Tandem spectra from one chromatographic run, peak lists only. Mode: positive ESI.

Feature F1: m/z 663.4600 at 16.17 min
|m/z (Th)|Height|
|:-:|:-:|
|279.1187|2|
|343.2188|2|
|345.2368|3|
|383.1396|13|
|384.1471|4|
|439.2009|37|
|440.2021|14|
|441.2125|3|
|495.2638|100|
|496.2104|3|
|496.2661|25|
|497.2766|3|
|551.3283|47|
|552.3340|14|
|553.3189|2|
|607.3882|21|
|608.4018|6|
|609.3934|2|

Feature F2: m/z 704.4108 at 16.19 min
|m/z (Th)|Height|
|:-:|:-:|
|93.0726|5|
|123.0427|4|
|124.0493|5|
|125.0199|4|
|193.0839|4|
|197.0780|6|
|277.0538|4|
|315.1810|4|
|320.1875|4|
|447.2820|4|
|481.2551|4|
|483.2219|16|
|484.2282|5|
|495.2657|17|
|498.2822|4|
|551.3243|12|
|591.4433|4|
|607.3606|6|
|607.3946|8|
|631.3120|4|
|645.3640|23|
|646.3869|5|
|647.3751|6|
|656.3423|6|
|663.4537|5|
|671.3861|100|
|672.3799|55|
|673.3774|9|
|685.3903|9|
|685.4567|4|
|686.4033|4|
|701.4267|78|
|701.5443|7|
|702.3501|8|
|702.4261|46|
|702.5560|5|

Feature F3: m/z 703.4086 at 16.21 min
|m/z (Th)|Height|
|:-:|:-:|
|228.1429|3|
|277.0596|3|
|360.2339|2|
|439.1981|3|
|481.2475|3|
|483.2248|13|
|484.2316|6|
|497.2751|2|
|498.2798|2|
|631.3170|6|
|645.3686|13|
|646.3702|5|
|647.3610|4|
|655.3580|2|
|671.2962|7|
|671.3816|100|
|672.3876|50|
|673.3861|11|
|685.3950|12|
|686.4042|5|
|700.4171|9|
|701.4294|37|
|701.5496|2|
|703.4094|29|

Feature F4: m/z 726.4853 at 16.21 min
|m/z (Th)|Height|
|:-:|:-:|
|496.2622|2|
|535.2929|4|
|536.3026|3|
|551.3287|2|
|591.3569|8|
|592.3621|4|
|647.3552|2|
|647.4197|21|
|648.4177|12|
|649.4280|3|
|685.4354|100|
|686.4355|43|
|687.4401|10|
|688.4528|2|

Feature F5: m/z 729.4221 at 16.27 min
|m/z (Th)|Height|
|:-:|:-:|
|535.2979|4|
|591.3494|3|
|591.3914|2|
|592.3577|2|
|647.4244|9|
|648.4188|5|
|649.4225|2|
|683.4186|5|
|684.4317|4|
|685.3541|5|
|685.4348|100|
|686.3543|3|
|686.4355|66|
|687.3727|4|
|687.4393|20|
|688.4479|4|
|729.4238|46|

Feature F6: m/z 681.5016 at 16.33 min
|m/z (Th)|Height|
|:-:|:-:|
|123.0425|4|
|147.1206|4|
|181.0794|4|
|221.1074|4|
|233.0493|4|
|279.1265|3|
|351.1842|3|
|401.1845|4|
|401.2674|100|
|402.2685|27|
|403.2408|4|
|403.2748|5|
|495.2645|14|
|496.2644|9|
|551.3232|16|
|579.4824|6|
|605.3746|5|
|607.3856|8|
|621.4826|10|
|622.4807|9|
|663.4589|9|
|664.4474|6|
|679.2964|4|
|681.5053|66|

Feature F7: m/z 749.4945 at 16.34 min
|m/z (Th)|Height|
|:-:|:-:|
|89.0509|4|
|255.1559|5|
|267.1156|5|
|347.3164|4|
|401.2630|71|
|402.2708|10|
|403.2827|6|
|404.2733|9|
|595.3186|5|
|621.4921|7|
|681.4459|12|
|681.5068|100|
|682.3685|5|
|682.5065|54|
|683.5247|18|
|693.3488|7|
|709.2214|5|
|709.3806|65|
|710.3876|37|
|711.3721|29|
|747.4263|5|

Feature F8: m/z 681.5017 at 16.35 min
|m/z (Th)|Height|
|:-:|:-:|
|125.0215|4|
|401.2674|100|
|402.2707|30|
|403.2720|5|
|495.2655|5|
|551.3331|3|
|607.3973|2|
|681.5071|92|

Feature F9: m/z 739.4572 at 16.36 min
|m/z (Th)|Height|
|:-:|:-:|
|125.0219|4|
|209.0754|7|
|221.0795|4|
|238.0687|3|
|401.2665|51|
|402.2658|7|
|647.4305|3|
|681.5065|100|
|682.5090|49|
|683.5060|8|
|683.5542|4|
|737.4921|5|
|737.5720|8|

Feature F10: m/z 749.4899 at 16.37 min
|m/z (Th)|Height|
|:-:|:-:|
|401.2656|75|
|402.2686|22|
|403.2817|2|
|681.3287|3|
|681.3794|2|
|681.5063|100|
|682.5092|44|
|683.5179|15|
|684.5345|3|
|709.3744|13|
|710.3849|10|
|711.3853|4|

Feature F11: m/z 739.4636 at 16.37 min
|m/z (Th)|Height|
|:-:|:-:|
|125.0209|2|
|205.0900|2|
|237.0648|2|
|263.1631|2|
|401.2674|57|
|402.2696|4|
|404.2752|2|
|681.5067|100|
|682.4391|4|
|682.5116|39|
|683.5171|7|
|736.4927|2|
|737.5423|6|

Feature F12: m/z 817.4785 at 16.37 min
|m/z (Th)|Height|
|:-:|:-:|
|153.1385|6|
|249.1074|4|
|331.2131|4|
|333.2690|6|
|401.2613|42|
|402.2080|7|
|402.2668|14|
|681.5036|100|
|682.5190|28|
|683.5113|11|
|685.4174|4|

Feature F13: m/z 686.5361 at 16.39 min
|m/z (Th)|Height|
|:-:|:-:|
|107.0471|4|
|161.1350|5|
|205.1597|5|
|215.1800|4|
|229.1586|4|
|229.2019|4|
|237.1047|7|
|249.0453|5|
|265.0692|4|
|323.2544|39|
|335.1778|5|
|337.1599|4|
|385.2693|19|
|386.2854|6|
|401.2641|8|
|402.2704|23|
|403.2694|20|
|404.2759|5|
|414.2976|9|
|435.2006|5|
|625.5096|7|
|626.5295|11|
|669.5033|5|
|683.5101|37|
|684.5121|19|
|686.5396|100|

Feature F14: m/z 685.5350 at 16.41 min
|m/z (Th)|Height|
|:-:|:-:|
|99.0826|5|
|109.1024|6|
|195.1313|4|
|208.0968|5|
|209.0801|4|
|251.1215|5|
|313.1994|5|
|323.2574|18|
|385.2770|17|
|401.2637|44|
|402.2724|38|
|403.2742|14|
|404.2770|4|
|621.4705|5|
|625.5207|10|
|669.5103|10|
|682.5137|38|
|683.4213|6|
|683.5211|25|
|683.6175|9|
|685.5387|100|

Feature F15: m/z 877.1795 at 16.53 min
|m/z (Th)|Height|
|:-:|:-:|
|97.0616|5|
|117.9580|5|
|136.9994|5|
|211.0183|5|
|239.1265|6|
|285.0436|7|
|295.1603|5|
|359.0567|67|
|360.0570|9|
|433.0752|36|
|434.0748|11|
|435.0800|9|
|467.0995|50|
|468.0976|23|
|469.0916|7|
|541.0632|6|
|541.1202|100|
|542.1181|52|
|543.0212|5|
|543.0640|5|
|543.1249|36|
|544.1250|9|
|615.1286|16|
|616.1302|10|
|617.1390|5|
|875.1786|6|

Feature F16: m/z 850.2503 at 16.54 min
|m/z (Th)|Height|
|:-:|:-:|
|149.0438|4|
|167.0559|7|
|207.0314|3|
|221.0858|2|
|223.0643|26|
|224.0614|5|
|225.0428|11|
|239.0939|6|
|266.9938|4|
|281.0504|11|
|282.0519|4|
|285.0080|25|
|286.0108|7|
|287.0085|4|
|297.0833|5|
|299.0612|38|
|300.0629|8|
|301.0623|4|
|303.0265|2|
|341.0183|6|
|355.0690|100|
|356.0706|30|
|357.0709|20|
|359.0271|37|
|360.0278|13|
|361.0247|10|
|371.1013|25|
|372.1015|7|
|373.0924|6|
|374.0804|2|
|415.0360|4|
|429.0905|22|
|430.0891|9|
|431.0859|4|
|445.1202|9|
|446.1271|3|

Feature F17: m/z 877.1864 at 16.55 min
|m/z (Th)|Height|
|:-:|:-:|
|211.0194|5|
|285.0310|10|
|359.0608|43|
|360.0552|5|
|361.0614|8|
|433.0739|42|
|434.0776|11|
|435.0731|4|
|467.1016|45|
|468.1033|7|
|469.1028|9|
|541.1206|100|
|542.1229|53|
|543.1208|54|
|544.1155|10|
|615.1354|10|
|616.1470|10|
|617.1414|4|
|739.5626|4|

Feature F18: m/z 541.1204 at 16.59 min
|m/z (Th)|Height|
|:-:|:-:|
|221.0780|4|
|236.2339|5|
|237.2353|4|
|256.2626|17|
|264.2697|20|
|265.2651|16|
|282.2942|5|
|283.2618|7|
|284.2930|13|
|303.6948|5|
|311.2920|10|
|312.3032|6|
|539.2941|6|
|541.1216|100|

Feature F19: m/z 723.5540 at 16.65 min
|m/z (Th)|Height|
|:-:|:-:|
|265.1056|3|
|343.1483|3|
|361.2704|12|
|362.2833|3|
|439.2031|6|
|445.2931|24|
|446.2967|7|
|447.2947|4|
|493.2548|3|
|495.2752|6|
|551.3163|6|
|595.4130|4|
|595.4477|3|
|607.3807|5|
|608.4041|4|
|647.4244|2|
|663.5403|3|
|664.4459|3|
|685.4305|51|
|686.4324|13|
|692.4323|2|
|720.4308|3|
|721.3747|3|
|721.5223|4|
|723.5512|100|

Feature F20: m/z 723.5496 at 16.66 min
|m/z (Th)|Height|
|:-:|:-:|
|117.0900|1|
|141.0700|1|
|307.1586|1|
|361.2733|13|
|362.2670|3|
|363.1732|1|
|419.2492|1|
|437.1891|1|
|445.2925|47|
|446.2949|11|
|447.3001|3|
|495.2256|1|
|495.2637|5|
|497.2693|1|
|519.1625|1|
|551.3330|3|
|552.3279|2|
|595.4537|3|
|607.3931|4|
|663.4537|2|
|663.5299|2|
|685.3411|1|
|685.4350|28|
|686.4346|8|
|720.5042|1|
|721.4626|1|
|721.5411|2|
|723.5539|100|

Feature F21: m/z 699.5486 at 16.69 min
|m/z (Th)|Height|
|:-:|:-:|
|121.1056|5|
|153.0564|4|
|199.1404|4|
|255.1303|5|
|321.2807|5|
|337.2706|6|
|642.5147|5|
|697.5286|11|
|697.5717|6|
|697.6151|7|
|699.5536|100|

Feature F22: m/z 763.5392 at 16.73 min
|m/z (Th)|Height|
|:-:|:-:|
|101.0689|6|
|211.0927|6|
|401.2589|7|
|403.2700|6|
|404.2880|5|
|694.5403|6|
|763.5475|100|

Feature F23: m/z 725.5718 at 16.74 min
|m/z (Th)|Height|
|:-:|:-:|
|209.0741|2|
|363.2848|4|
|445.2906|8|
|446.2893|3|
|551.3278|2|
|607.3944|3|
|657.4924|2|
|685.3330|4|
|685.4355|100|
|686.4388|45|
|687.4370|9|
|722.5408|2|
|723.4733|3|
|723.5536|29|
|725.5654|78|

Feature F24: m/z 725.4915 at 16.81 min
|m/z (Th)|Height|
|:-:|:-:|
|325.2154|2|
|363.2835|4|
|375.2592|3|
|377.2665|18|
|378.2677|7|
|379.2726|2|
|551.3273|3|
|552.3367|3|
|598.5009|3|
|657.5037|36|
|658.5167|17|
|659.5104|5|
|685.4362|100|
|686.3117|2|
|686.4370|47|
|687.4323|7|
|723.3945|2|
|723.5443|5|

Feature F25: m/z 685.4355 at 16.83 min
|m/z (Th)|Height|
|:-:|:-:|
|193.0846|1|
|255.1213|1|
|683.5532|1|
|685.4357|100|

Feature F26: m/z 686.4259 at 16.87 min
|m/z (Th)|Height|
|:-:|:-:|
|123.0404|68|
|179.1021|31|
|181.0863|33|
|309.1351|33|
|341.2500|31|
|355.1894|32|
|375.2046|27|
|401.2289|37|
|401.2663|74|
|403.2524|45|
|403.3016|56|
|406.3005|28|
|683.3358|32|
|683.5328|100|
|684.5173|100|

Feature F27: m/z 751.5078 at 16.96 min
|m/z (Th)|Height|
|:-:|:-:|
|401.2664|59|
|402.2699|16|
|403.2834|4|
|683.4179|2|
|683.5204|100|
|684.5252|49|
|685.5302|8|
|709.3764|2|

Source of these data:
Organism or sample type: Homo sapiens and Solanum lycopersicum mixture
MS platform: maXis
Preparation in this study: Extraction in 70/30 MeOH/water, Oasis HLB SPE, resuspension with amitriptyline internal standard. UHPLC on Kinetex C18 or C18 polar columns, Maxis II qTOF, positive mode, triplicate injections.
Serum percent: 0
Extract: 70/30 methanol/water, SPE Oasis HLB
Material: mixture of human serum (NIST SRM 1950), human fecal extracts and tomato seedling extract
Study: Gradient benchmark dataset for ordination methods (q-TOF data only)
Tags: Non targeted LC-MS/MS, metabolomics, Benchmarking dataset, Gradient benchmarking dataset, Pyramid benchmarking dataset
